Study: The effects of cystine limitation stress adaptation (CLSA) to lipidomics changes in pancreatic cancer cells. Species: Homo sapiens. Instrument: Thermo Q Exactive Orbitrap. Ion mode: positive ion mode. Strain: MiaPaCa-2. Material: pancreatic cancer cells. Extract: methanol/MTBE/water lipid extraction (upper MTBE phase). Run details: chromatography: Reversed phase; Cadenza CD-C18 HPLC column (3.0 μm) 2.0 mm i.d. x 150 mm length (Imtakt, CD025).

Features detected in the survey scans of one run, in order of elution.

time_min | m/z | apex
25.80 | 171.1574 | 6.0e5
25.80 | 447.3148 | 5.8e5
25.80 | 237.1696 | 4.8e5
25.80 | 288.2535 | 4.5e5
25.80 | 366.2488 | 4.5e5
25.85 | 828.6841 | 1.1e6
25.85 | 216.1959 | 9.5e5
25.85 | 230.2115 | 7.3e5
25.85 | 350.2175 | 5.3e5
25.88 | 634.6497 | 3.7e6
25.88 | 367.3359 | 2.7e6
25.88 | 1272.1286 | 2.6e6
25.88 | 668.6190 | 2.4e6
25.88 | 842.6634 | 2.4e6
25.88 | 766.7068 | 2.3e6
25.88 | 813.6589 | 2.2e6
25.88 | 434.2750 | 2.0e6
25.88 | 665.5869 | 1.8e6
25.88 | 452.2495 | 1.5e6
25.88 | 752.6897 | 1.4e6
25.88 | 336.2016 | 1.3e6
25.88 | 436.2544 | 1.3e6
25.88 | 880.7147 | 1.2e6
25.88 | 392.2279 | 1.1e6
25.88 | 227.2482 | 1.1e6
25.88 | 494.2961 | 1.1e6
25.88 | 408.2231 | 1.0e6
25.88 | 419.3158 | 8.4e5
25.88 | 432.2590 | 8.3e5
25.88 | 390.2122 | 8.0e5
25.88 | 241.2639 | 7.8e5
25.88 | 365.2366 | 4.9e5
25.88 | 393.2676 | 3.9e5
25.88 | 332.1704 | 3.9e5
25.88 | 335.1894 | 3.9e5
25.94 | 647.5585 | 5.6e6
25.94 | 625.5767 | 3.0e6
25.94 | 420.2592 | 2.6e6
25.94 | 683.6296 | 2.5e6
25.94 | 204.1231 | 1.4e6
25.94 | 302.1962 | 1.1e6
25.94 | 319.1945 | 1.1e6
25.94 | 460.2905 | 1.0e6
25.94 | 478.3012 | 9.5e5
25.94 | 322.2225 | 8.0e5
25.94 | 522.3279 | 7.7e5
25.99 | 737.7495 | 3.7e6
25.99 | 377.2366 | 5.9e5
25.99 | 375.2122 | 5.2e5
25.99 | 153.0911 | 4.9e5
25.99 | 391.2523 | 4.6e5
25.99 | 520.3121 | 3.4e5
26.05 | 988.7659 | 3.2e6
26.05 | 735.7699 | 2.6e6
26.05 | 814.6672 | 1.2e6
26.05 | 838.7492 | 9.5e5
26.05 | 478.3894 | 5.6e5
26.11 | 817.7150 | 3.5e6
26.11 | 816.6471 | 2.7e6
26.11 | 786.6366 | 8.1e5
26.11 | 935.8463 | 5.8e5
26.11 | 235.2381 | 5.0e5
26.11 | 920.8271 | 4.4e5
26.11 | 318.2639 | 3.4e5
26.16 | 682.6123 | 8.3e5
26.16 | 223.2169 | 7.3e5
26.16 | 372.2382 | 5.2e5
26.16 | 172.1696 | 5.0e5
26.16 | 434.3111 | 4.9e5
26.16 | 548.3434 | 4.3e5
26.16 | 761.5883 | 4.1e5
26.16 | 181.1223 | 4.1e5
26.16 | 537.3467 | 4.1e5
26.16 | 375.2572 | 3.9e5
26.16 | 188.1645 | 3.5e5
26.16 | 384.2743 | 3.5e5
26.22 | 922.7259 | 2.0e6
26.22 | 924.7398 | 1.2e6
26.22 | 936.8581 | 6.8e5
26.22 | 433.2993 | 4.7e5
26.22 | 158.1540 | 4.6e5
26.22 | 348.2745 | 4.4e5
26.22 | 403.2887 | 4.1e5
26.22 | 213.1961 | 3.7e5
26.22 | 363.2210 | 3.5e5
26.22 | 465.3772 | 3.4e5
26.27 | 735.7347 | 2.5e6
26.27 | 788.6517 | 1.8e6
26.27 | 800.6884 | 1.3e6
26.27 | 770.7019 | 6.3e5
26.27 | 199.1806 | 4.9e5
26.27 | 754.7065 | 4.3e5
26.27 | 932.8273 | 3.5e5
26.32 | 784.7176 | 1.2e6
26.32 | 260.1856 | 5.4e5
26.32 | 742.6705 | 4.5e5
26.32 | 562.3583 | 4.4e5
26.32 | 212.2121 | 4.3e5
26.32 | 241.2275 | 4.2e5
26.38 | 948.8212 | 4.3e6
26.38 | 934.8055 | 3.8e6
26.38 | 920.7906 | 3.7e6
26.38 | 665.5870 | 2.9e6
26.38 | 992.8847 | 1.6e6
26.38 | 435.2784 | 4.9e5
26.38 | 213.2043 | 4.7e5
26.38 | 314.1962 | 4.2e5
26.42 | 700.6238 | 1.8e6
26.42 | 844.7148 | 1.5e6
26.42 | 893.7544 | 1.4e6
26.42 | 880.6793 | 1.0e6
26.42 | 904.7597 | 6.0e5
26.47 | 672.6267 | 4.2e6
26.47 | 846.6941 | 3.8e6
26.47 | 708.6979 | 1.3e6
26.47 | 864.7646 | 9.2e5
26.47 | 934.8433 | 8.3e5
26.53 | 1002.7816 | 5.1e6
26.53 | 329.0051 | 9.1e5
26.55 | 922.8438 | 3.1e6
26.55 | 908.8299 | 2.6e6
26.55 | 936.8600 | 2.2e6
26.55 | 367.3358 | 2.1e6
26.55 | 764.6767 | 1.6e6
26.55 | 907.8115 | 7.3e5
26.55 | 196.1697 | 6.6e5
26.55 | 196.2061 | 5.8e5
26.60 | 912.7413 | 1.7e6
26.60 | 942.7541 | 1.5e6
26.60 | 790.6920 | 1.4e6
26.60 | 1026.8486 | 8.6e5
26.60 | 993.8879 | 8.3e5
26.60 | 849.7741 | 7.1e5
26.60 | 832.7363 | 5.6e5
26.60 | 272.1492 | 4.7e5
26.60 | 328.2483 | 4.1e5
26.66 | 840.7650 | 5.0e6
26.66 | 924.8585 | 4.8e6
26.66 | 156.1384 | 2.1e6
26.66 | 886.7239 | 1.8e6
26.66 | 883.8154 | 1.6e6
26.66 | 240.2321 | 1.1e6
26.66 | 968.7703 | 1.1e6
26.66 | 948.8594 | 1.1e6
26.66 | 974.8737 | 8.5e5
26.66 | 182.1904 | 8.4e5
26.66 | 865.7686 | 8.1e5
26.66 | 890.7803 | 7.2e5
26.66 | 338.3416 | 5.7e5
26.66 | 960.8570 | 5.5e5
26.66 | 860.7694 | 4.1e5
26.66 | 375.2573 | 3.7e5
26.72 | 654.6395 | 5.8e6
26.72 | 722.6658 | 5.5e6
26.72 | 806.7597 | 2.1e6
26.72 | 680.6554 | 1.7e6
26.72 | 226.2278 | 5.2e5
26.72 | 146.1539 | 5.2e5
26.72 | 918.8090 | 5.0e5
26.72 | 458.3119 | 4.9e5
26.72 | 548.3432 | 4.6e5
26.72 | 566.3531 | 4.2e5
26.72 | 550.3589 | 3.6e5
26.72 | 370.2588 | 3.5e5
26.72 | 187.0965 | 3.5e5
26.77 | 696.6505 | 4.4e6
26.77 | 652.6595 | 2.2e6
26.77 | 167.1543 | 1.9e6
26.77 | 892.7945 | 1.5e6
26.77 | 364.2330 | 1.5e6
26.77 | 194.1540 | 1.4e6
26.77 | 780.7469 | 1.4e6
26.77 | 976.8884 | 1.2e6
26.77 | 332.2067 | 1.1e6
26.77 | 464.3735 | 1.1e6
26.77 | 199.2170 | 9.3e5
26.77 | 748.6820 | 8.9e5
26.77 | 372.2745 | 8.1e5
26.77 | 154.1420 | 5.8e5
26.77 | 372.2382 | 5.1e5
26.77 | 170.1904 | 5.1e5
26.77 | 344.2068 | 5.0e5
26.77 | 476.2858 | 5.0e5
26.77 | 316.1755 | 4.8e5
26.77 | 212.2121 | 4.6e5
26.77 | 246.1336 | 4.3e5
26.77 | 502.3378 | 4.1e5
26.77 | 375.2126 | 4.1e5
26.81 | 198.1853 | 5.1e6
26.81 | 866.7207 | 2.9e6
26.81 | 213.2325 | 2.0e6
26.81 | 154.1590 | 8.9e5
26.81 | 951.8305 | 8.5e5
26.81 | 156.1747 | 8.3e5
26.81 | 901.8038 | 7.4e5
26.81 | 227.2118 | 6.7e5
26.81 | 185.1730 | 6.4e5
26.81 | 465.3773 | 6.3e5
26.81 | 142.1591 | 6.0e5
26.81 | 308.2068 | 6.0e5
